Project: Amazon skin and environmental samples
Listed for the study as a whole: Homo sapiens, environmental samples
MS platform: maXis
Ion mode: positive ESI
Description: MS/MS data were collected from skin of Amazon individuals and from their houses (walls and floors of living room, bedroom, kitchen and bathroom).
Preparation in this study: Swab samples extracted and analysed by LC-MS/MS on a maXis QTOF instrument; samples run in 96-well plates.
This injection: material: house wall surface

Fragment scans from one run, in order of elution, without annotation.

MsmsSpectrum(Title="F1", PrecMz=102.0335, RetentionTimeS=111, Mz=np.array([88.022, 97.029, 79.017, 84.958, 82.042, 100.031, 84.013, 80.034, 79.048, 88.085]), intensity=np.array([1.00, 0.88, 0.69, 0.24, 0.17, 0.12, 0.11, 0.10, 0.09, 0.05]))

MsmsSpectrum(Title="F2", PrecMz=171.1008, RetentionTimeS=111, Mz=np.array([171.100, 84.960, 159.066, 162.007, 168.069, 132.070, 124.061, 125.100, 150.041, 153.059, 101.058, 127.051, 156.054, 166.039, 140.060, 168.046, 135.081, 153.024, 134.062, 143.995, 125.983, 142.998]), intensity=np.array([1.00, 0.61, 0.61, 0.54, 0.41, 0.39, 0.36, 0.34, 0.34, 0.34, 0.33, 0.33, 0.32, 0.32, 0.32, 0.32, 0.31, 0.31, 0.30, 0.30, 0.30, 0.30]))

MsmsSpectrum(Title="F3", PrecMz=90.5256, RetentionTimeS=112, Mz=np.array([88.023, 79.017, 88.524, 90.526, 81.522, 82.534, 83.295, 79.519, 88.436, 79.206]), intensity=np.array([1.00, 0.61, 0.34, 0.34, 0.18, 0.10, 0.10, 0.09, 0.06, 0.02]))

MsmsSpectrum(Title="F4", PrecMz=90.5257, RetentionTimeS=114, Mz=np.array([88.023, 79.017, 87.006]), intensity=np.array([1.00, 0.79, 0.15]))

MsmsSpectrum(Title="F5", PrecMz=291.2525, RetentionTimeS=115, Mz=np.array([139.038, 147.041, 245.070, 257.059, 123.045, 181.052, 217.070, 246.108, 199.065, 207.066, 261.088, 249.155, 201.142, 280.079, 267.077, 151.098, 160.096, 209.097, 109.100, 220.105, 109.048, 289.144]), intensity=np.array([1.00, 0.75, 0.52, 0.50, 0.49, 0.44, 0.43, 0.42, 0.41, 0.40, 0.39, 0.37, 0.35, 0.34, 0.33, 0.33, 0.33, 0.32, 0.32, 0.32, 0.31, 0.31]))

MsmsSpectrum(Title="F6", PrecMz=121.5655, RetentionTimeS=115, Mz=np.array([109.872, 113.067, 100.032, 118.046, 104.011, 81.073, 103.031, 110.046, 82.026, 109.055, 106.051, 109.040, 84.960, 88.027, 102.970, 102.028, 100.093, 99.866, 104.883, 97.065]), intensity=np.array([1.00, 1.00, 0.98, 0.98, 0.88, 0.85, 0.71, 0.71, 0.70, 0.70, 0.61, 0.56, 0.52, 0.49, 0.45, 0.41, 0.39, 0.30, 0.29, 0.12]))

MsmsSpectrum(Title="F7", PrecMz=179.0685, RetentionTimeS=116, Mz=np.array([179.068, 155.065, 167.091, 167.056, 157.052, 121.100, 168.084, 174.073, 172.074, 171.088, 133.975, 143.110, 118.040, 112.084, 168.032, 145.128, 97.992, 147.044, 162.059, 158.053, 114.982, 101.020]), intensity=np.array([1.00, 0.57, 0.56, 0.54, 0.51, 0.50, 0.48, 0.48, 0.46, 0.45, 0.44, 0.44, 0.43, 0.40, 0.39, 0.38, 0.38, 0.38, 0.38, 0.37, 0.36, 0.36]))

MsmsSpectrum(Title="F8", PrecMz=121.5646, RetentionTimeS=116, Mz=np.array([88.024, 118.039, 114.033, 89.011, 102.010, 102.032, 111.032, 104.054, 105.032, 109.042, 79.016, 113.063, 97.988, 119.016, 100.025, 105.864, 108.860]), intensity=np.array([1.00, 0.78, 0.46, 0.43, 0.43, 0.39, 0.39, 0.37, 0.36, 0.36, 0.35, 0.35, 0.25, 0.20, 0.15, 0.14, 0.11]))

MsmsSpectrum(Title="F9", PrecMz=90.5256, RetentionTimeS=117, Mz=np.array([88.024, 79.016, 74.975, 79.935]), intensity=np.array([1.00, 0.24, 0.14, 0.04]))

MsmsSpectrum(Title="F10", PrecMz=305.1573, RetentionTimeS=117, Mz=np.array([305.157, 245.066, 220.065, 223.075, 186.017, 213.048, 203.112, 274.109, 204.051, 208.055, 220.131, 268.083, 167.070, 186.093, 211.108, 229.124, 239.125, 217.080, 95.087, 275.988, 263.079, 265.068]), intensity=np.array([1.00, 0.23, 0.23, 0.19, 0.16, 0.16, 0.15, 0.15, 0.14, 0.14, 0.14, 0.14, 0.13, 0.13, 0.13, 0.13, 0.13, 0.13, 0.13, 0.13, 0.12, 0.12]))

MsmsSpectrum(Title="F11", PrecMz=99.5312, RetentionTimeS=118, Mz=np.array([82.014, 88.025]), intensity=np.array([1.00, 0.60]))

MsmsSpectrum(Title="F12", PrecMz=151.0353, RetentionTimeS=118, Mz=np.array([128.018, 110.007, 129.020, 139.060, 138.042, 146.030, 151.039, 145.078, 131.071, 137.020, 147.058, 148.065, 121.002, 84.013, 117.040, 112.006, 141.069, 141.980, 100.035, 116.016, 132.999, 95.083]), intensity=np.array([1.00, 0.48, 0.34, 0.34, 0.30, 0.26, 0.22, 0.18, 0.16, 0.16, 0.16, 0.16, 0.15, 0.14, 0.14, 0.14, 0.14, 0.14, 0.14, 0.14, 0.14, 0.13]))

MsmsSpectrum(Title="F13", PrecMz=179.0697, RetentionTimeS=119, Mz=np.array([179.069, 165.136, 144.060, 156.069, 177.079, 107.085, 159.049, 167.047, 171.085, 138.051, 151.043, 164.038, 146.064, 143.108, 161.061, 162.077, 168.053, 137.039, 149.081, 139.067, 173.038, 147.048]), intensity=np.array([1.00, 0.60, 0.55, 0.55, 0.55, 0.54, 0.52, 0.51, 0.51, 0.49, 0.48, 0.48, 0.47, 0.46, 0.46, 0.46, 0.45, 0.44, 0.44, 0.43, 0.43, 0.42]))

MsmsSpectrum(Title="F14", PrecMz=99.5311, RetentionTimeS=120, Mz=np.array([82.016, 83.050, 79.016, 81.069]), intensity=np.array([1.00, 0.95, 0.86, 0.83]))

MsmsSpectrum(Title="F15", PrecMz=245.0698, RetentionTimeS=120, Mz=np.array([245.067, 217.068, 235.081, 199.065, 121.041, 207.141, 218.074, 171.033, 185.053, 222.993, 231.072, 125.096, 109.069, 153.066, 231.026, 107.072, 127.080, 209.123, 113.092, 227.055, 174.091, 227.130]), intensity=np.array([1.00, 0.33, 0.32, 0.22, 0.21, 0.21, 0.20, 0.20, 0.20, 0.19, 0.19, 0.19, 0.18, 0.18, 0.18, 0.18, 0.18, 0.18, 0.17, 0.17, 0.17, 0.17]))

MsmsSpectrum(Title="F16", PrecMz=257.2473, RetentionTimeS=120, Mz=np.array([257.251, 133.084, 239.153, 136.073, 163.096, 240.076, 183.035, 125.097, 180.094, 208.115, 169.086, 137.055, 172.826, 199.078, 228.124, 221.124, 130.060, 182.084, 195.128, 187.166, 198.047, 207.049]), intensity=np.array([1.00, 0.86, 0.62, 0.40, 0.36, 0.36, 0.35, 0.34, 0.33, 0.33, 0.33, 0.32, 0.32, 0.32, 0.31, 0.30, 0.29, 0.29, 0.29, 0.29, 0.29, 0.29]))

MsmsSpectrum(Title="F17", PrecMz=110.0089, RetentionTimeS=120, Mz=np.array([98.013, 88.021, 93.072, 82.017]), intensity=np.array([1.00, 0.35, 0.21, 0.17]))

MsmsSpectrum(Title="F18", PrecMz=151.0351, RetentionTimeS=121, Mz=np.array([110.008, 128.019, 146.028, 111.009, 147.037, 151.039, 129.041, 99.030, 107.091, 92.005, 118.045, 130.052, 140.058, 92.041, 140.079, 139.029, 139.050, 109.100, 116.033, 121.098, 105.068, 125.042]), intensity=np.array([1.00, 0.84, 0.24, 0.21, 0.17, 0.17, 0.16, 0.16, 0.14, 0.14, 0.14, 0.13, 0.12, 0.12, 0.12, 0.12, 0.12, 0.11, 0.11, 0.11, 0.10, 0.10]))

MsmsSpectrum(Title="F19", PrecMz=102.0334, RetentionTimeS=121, Mz=np.array([88.023, 79.017, 97.026, 100.032, 91.027, 89.028, 80.032, 80.020, 86.026, 84.958, 92.043, 97.008, 97.878, 97.053, 98.871]), intensity=np.array([1.00, 0.43, 0.18, 0.16, 0.10, 0.10, 0.08, 0.07, 0.07, 0.07, 0.07, 0.06, 0.03, 0.02, 0.02]))

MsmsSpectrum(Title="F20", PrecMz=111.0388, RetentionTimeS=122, Mz=np.array([97.029, 100.023, 98.017, 88.020, 109.028, 81.008, 99.012, 87.000, 91.020]), intensity=np.array([1.00, 0.99, 0.77, 0.65, 0.64, 0.62, 0.57, 0.24, 0.16]))

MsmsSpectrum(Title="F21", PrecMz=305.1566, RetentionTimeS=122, Mz=np.array([305.155, 238.076, 245.068, 303.150, 220.068, 199.064, 263.083, 111.049, 150.063, 240.076, 194.093, 217.080, 284.713, 211.085, 238.136, 245.130, 161.134, 265.057, 127.039, 169.046, 203.177, 241.128]), intensity=np.array([1.00, 0.35, 0.24, 0.24, 0.20, 0.19, 0.18, 0.17, 0.16, 0.16, 0.15, 0.15, 0.14, 0.14, 0.14, 0.13, 0.13, 0.13, 0.12, 0.12, 0.12, 0.12]))

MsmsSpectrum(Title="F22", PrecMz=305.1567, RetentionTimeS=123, Mz=np.array([305.156, 245.069, 246.073, 211.076, 223.097, 137.055, 182.055, 171.082, 287.092, 135.049, 147.051, 205.066, 220.067, 95.050, 148.055, 238.080, 264.032, 176.093, 143.108, 235.121, 287.119, 191.059]), intensity=np.array([1.00, 0.21, 0.10, 0.09, 0.09, 0.09, 0.08, 0.07, 0.07, 0.07, 0.07, 0.07, 0.07, 0.06, 0.06, 0.06, 0.06, 0.06, 0.06, 0.06, 0.06, 0.06]))

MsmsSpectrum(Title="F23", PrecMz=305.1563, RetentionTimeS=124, Mz=np.array([305.158, 220.068, 227.060, 217.079, 238.078, 245.070, 165.090, 286.201, 150.065, 172.059, 216.083, 283.031, 176.088, 135.017, 297.058, 261.052, 127.044, 228.081, 180.091, 212.094, 163.078, 246.091]), intensity=np.array([1.00, 0.21, 0.15, 0.14, 0.14, 0.13, 0.12, 0.12, 0.11, 0.11, 0.11, 0.11, 0.11, 0.11, 0.11, 0.10, 0.10, 0.10, 0.10, 0.10, 0.10, 0.10]))

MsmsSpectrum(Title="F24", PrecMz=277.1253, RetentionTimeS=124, Mz=np.array([277.124, 149.021, 259.116, 205.084, 275.119, 223.150, 105.032, 183.103, 207.069, 145.085, 194.087, 231.020, 232.040, 255.071, 192.088, 148.160, 93.037, 179.167, 166.975, 180.078, 245.055, 179.140]), intensity=np.array([1.00, 0.94, 0.59, 0.34, 0.32, 0.27, 0.23, 0.22, 0.22, 0.21, 0.20, 0.20, 0.19, 0.19, 0.19, 0.18, 0.17, 0.17, 0.17, 0.17, 0.17, 0.16]))

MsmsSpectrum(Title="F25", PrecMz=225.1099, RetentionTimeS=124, Mz=np.array([225.107, 179.108, 121.100, 129.098, 98.976, 158.060, 197.122, 165.029, 183.181, 139.053, 186.090, 206.067, 141.090, 217.107, 164.108, 214.087, 197.080, 202.093, 141.043, 207.099, 215.122, 123.082]), intensity=np.array([1.00, 0.43, 0.27, 0.26, 0.26, 0.25, 0.25, 0.24, 0.24, 0.24, 0.24, 0.24, 0.23, 0.22, 0.22, 0.22, 0.22, 0.22, 0.21, 0.21, 0.21, 0.21]))

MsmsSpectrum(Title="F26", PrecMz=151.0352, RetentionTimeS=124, Mz=np.array([128.018, 110.008, 146.026, 140.037, 83.050, 141.064, 133.001, 144.115, 98.976, 143.109, 151.036, 139.055, 137.032, 131.052, 105.067, 135.044, 132.008, 143.014, 149.021, 147.029, 129.023, 114.988]), intensity=np.array([1.00, 0.61, 0.29, 0.26, 0.24, 0.24, 0.21, 0.20, 0.20, 0.20, 0.19, 0.19, 0.19, 0.18, 0.18, 0.18, 0.17, 0.17, 0.16, 0.15, 0.14, 0.14]))

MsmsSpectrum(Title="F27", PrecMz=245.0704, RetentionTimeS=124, Mz=np.array([199.063, 217.070, 181.051, 219.061, 209.117, 172.025, 90.059, 245.071, 114.099, 130.098, 141.082, 170.080, 181.090, 167.089, 145.102, 234.101, 237.094, 167.111, 223.962, 207.072, 105.072, 167.034]), intensity=np.array([1.00, 0.52, 0.50, 0.50, 0.48, 0.47, 0.45, 0.43, 0.42, 0.42, 0.39, 0.39, 0.38, 0.37, 0.35, 0.35, 0.34, 0.33, 0.33, 0.33, 0.32, 0.32]))

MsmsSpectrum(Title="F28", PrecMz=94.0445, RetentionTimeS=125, Mz=np.array([83.037, 92.043, 80.034, 82.011, 82.076, 84.932, 84.102, 83.935]), intensity=np.array([1.00, 0.53, 0.39, 0.28, 0.20, 0.20, 0.18, 0.08]))

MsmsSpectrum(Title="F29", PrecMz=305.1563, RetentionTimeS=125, Mz=np.array([305.156, 238.079, 245.070, 169.043, 263.079, 187.130, 220.066, 196.071, 251.105, 137.062, 207.109, 217.072, 221.112, 183.068, 137.134, 179.082, 248.124, 195.117, 225.097, 276.176, 157.164, 237.106]), intensity=np.array([1.00, 0.21, 0.12, 0.10, 0.10, 0.09, 0.09, 0.09, 0.08, 0.08, 0.08, 0.08, 0.08, 0.07, 0.07, 0.07, 0.07, 0.07, 0.07, 0.07, 0.07, 0.07]))

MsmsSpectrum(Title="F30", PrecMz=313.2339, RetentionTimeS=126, Mz=np.array([313.235, 219.094, 263.073, 201.094, 234.031, 195.095, 240.107, 143.109, 245.108, 187.062, 195.056, 200.015, 311.280, 107.085, 213.099, 141.088, 165.087, 244.054, 112.050, 169.016, 169.088, 191.100]), intensity=np.array([1.00, 0.26, 0.18, 0.16, 0.16, 0.16, 0.15, 0.15, 0.14, 0.14, 0.13, 0.13, 0.13, 0.13, 0.13, 0.12, 0.12, 0.12, 0.12, 0.12, 0.11, 0.11]))
